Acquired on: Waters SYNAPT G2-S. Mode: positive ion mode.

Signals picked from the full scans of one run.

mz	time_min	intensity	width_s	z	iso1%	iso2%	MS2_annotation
569.290	6.02	1.3e3	7	1	24	-
270.128	6.02	1.2e3	11	-	-	-
96.960	6.06	2.9e3	145	-	-	-
265.142	6.06	1.3e3	5	-	-	-
359.201	6.13	1.4e3	6	-	-	-
431.312	6.18	1.5e3	16	1	31	-
285.129	6.20	3.0e3	4	-	-	-
261.107	6.24	1.3e3	3	-	-	-
213.144	6.29	1.6e4	4	1	10	-
373.217	6.35	1.9e3	7	1	26	-
89.939	6.42	1.7e3	177	-	-	-
261.108	6.49	1.7e4	7	1	14	-
227.124	6.49	5.3e3	5	-	-	-
192.137	6.69	1.6e3	4	-	-	-
84.959	6.74	1.4e3	127	-	-	-
259.092	6.75	1.3e3	6	-	-	-
250.176	6.81	1.9e3	7	1	26	-
343.170	6.86	2.2e3	5	1	17	-
249.182	6.86	1.3e3	5	-	-	-
289.175	6.86	1.2e3	4	1	16	-
158.153	6.90	3.9e3	6	-	-	-
569.291	6.90	1.8e3	6	1	40	-
242.283	6.96	2.1e3	4	-	-	-
214.251	7.01	2.7e3	3	-	-	-
271.186	7.05	6.4e3	4	1	17	-
172.168	7.06	1.7e3	5	-	-	-
381.248	7.06	1.2e3	4	-	-	-
230.246	7.09	4.1e3	3	-	-	-
240.231	7.09	3.2e3	4	-	-	-
228.267	7.09	1.8e3	4	-	-	-
365.274	7.09	1.3e3	4	-	-	-
244.262	7.14	1.9e3	4	-	-	-
316.282	7.17	1.4e3	3	-	-	-
304.283	7.17	1.2e3	4	-	-	-
255.154	7.20	1.1e3	3	-	-	-
299.180	7.26	1.9e3	5	-	-	-
316.283	7.27	1.3e4	5	-	-	-
149.022	7.32	7.2e3	7	-	-	-
245.077	7.32	4.2e3	7	-	-	-
617.274	7.34	3.4e3	6	-	-	-
633.247	7.34	1.5e3	5	-	-	-
992.059	7.43	1.8e3	5	-	-	-
991.806	7.43	1.3e3	4	-	-	-
1086.352	7.51	1.5e3	4	-	-	-
645.269	7.54	3.5e3	7	1	30	-
318.298	7.54	3.1e3	4	-	-	-
661.242	7.54	1.5e3	7	-	-	-
98.984	7.56	2.3e3	8	-	-	-
174.991	7.56	1.5e3	7	-	-	-
250.999	7.56	1.3e3	5	-	-	-
599.405	7.60	2.3e3	5	-	-	-
460.191	7.60	1.2e3	5	1	15	-
214.125	7.67	1.8e3	3	-	-	-
329.228	7.67	1.5e3	5	1	19	-
374.324	7.78	1.9e3	4	-	-	-
304.298	7.81	1.2e3	5	-	-	-
919.710	7.84	2.2e3	40	-	-	-
675.258	7.92	4.5e4	7	1	29	11
453.164	7.92	6.6e3	7	-	-	-
656.276	7.92	5.5e3	7	-	-	-
119.085	7.92	3.1e3	7	-	-	-
271.116	7.92	2.7e3	8	-	-	-
338.128	7.92	2.5e3	9	2	30	-
721.254	7.92	2.2e3	7	-	-	-
690.213	7.92	1.9e3	8	1	34	-
287.094	7.92	1.9e3	7	-	-	-
659.284	7.95	1.1e5	7	1	30	7
654.329	7.95	1.4e4	7	1	31	5
247.116	7.95	7.6e3	7	-	-	-
682.359	7.95	7.0e3	5	1	33	-
181.085	7.95	3.8e3	7	-	-	-
85.065	7.95	2.0e3	6	-	-	-
373.183	7.95	1.1e3	11	-	-	-
285.201	8.00	3.3e3	6	-	-	-
268.261	8.00	2.0e3	5	-	-	-
219.173	8.05	1.7e3	3	-	-	-
453.164	8.06	1.6e3	5	-	-	-
186.184	8.11	2.1e3	5	-	-	-
337.232	8.11	1.8e3	8	-	-	-
699.351	8.11	1.2e3	4	-	-	-
599.405	8.13	3.8e3	6	1	46	-
253.140	8.15	3.3e3	7	-	-	-
476.274	8.18	1.5e3	5	-	-	-	LPE 18:3, C23H42NO7P [M+H]+
337.102	8.22	1.5e4	5	1	17	-
149.059	8.22	2.1e3	5	-	-	-
435.197	8.27	1.4e3	3	1	31	-
314.339	8.34	1.5e3	5	-	-	-
518.321	8.37	2.4e3	5	1	37	-
332.329	8.43	3.9e3	5	-	-	-
403.358	8.43	1.3e3	4	-	-	-
241.176	8.45	1.6e3	6	-	-	-
839.283	8.65	7.1e3	8	1	36	9
823.309	8.67	4.3e3	8	1	49	14
520.336	8.71	4.2e4	6	-	-	-
337.271	8.71	1.1e4	5	1	21	-
478.289	8.71	8.3e3	5	-	-	-	LPE 18:2, C23H44NO7P [M+H]+
881.752	8.80	1.6e3	36	-	-	-
478.288	8.86	3.4e3	5	-	-	-	LPE 18:2, C23H44NO7P [M+H]+
520.336	8.89	1.5e4	5	1	27	-
98.984	8.89	4.3e3	5	-	-	-
